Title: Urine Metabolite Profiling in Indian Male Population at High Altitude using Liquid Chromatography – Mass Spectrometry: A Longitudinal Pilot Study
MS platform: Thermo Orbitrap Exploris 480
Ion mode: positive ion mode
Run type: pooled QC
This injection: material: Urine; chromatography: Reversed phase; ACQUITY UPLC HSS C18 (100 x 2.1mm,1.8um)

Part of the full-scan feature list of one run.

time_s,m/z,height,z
409,228.1960,1.5e7,-
409,329.2155,1.3e7,-
409,474.1976,9.2e6,1
409,362.2000,6.0e6,-
409,492.2443,3.8e6,-
409,476.2130,3.0e6,-
409,358.2050,2.4e6,-
410,346.2050,1.3e7,-
410,603.3130,7.4e6,-
410,372.1843,5.7e6,-
410,416.2648,5.7e6,-
410,269.1749,5.0e6,-
410,375.2018,4.6e6,-
410,422.1847,4.5e6,-
410,445.2074,3.7e6,-
410,431.1916,3.1e6,-
411,181.0861,2.1e7,-
411,265.1436,1.8e7,-
411,151.0755,1.8e7,-
411,463.1580,1.3e7,-
411,460.2183,1.3e7,1
411,247.1331,9.6e6,-
411,163.0755,9.2e6,-
411,290.1423,7.9e6,-
411,593.3343,7.3e6,-
411,488.2496,6.4e6,-
411,164.0377,5.9e6,-
411,342.1915,5.8e6,-
411,205.1225,5.7e6,-
411,275.1855,5.2e6,-
411,362.1748,4.3e6,-
411,353.2326,3.7e6,-
412,595.3496,1.3e7,-
412,312.1808,6.8e6,-
412,284.1494,3.1e6,-
412,352.2121,2.5e6,-
412,593.2349,2.4e6,-
413,356.2435,2.0e7,1
413,452.1920,1.9e7,1
413,209.1174,1.5e7,-
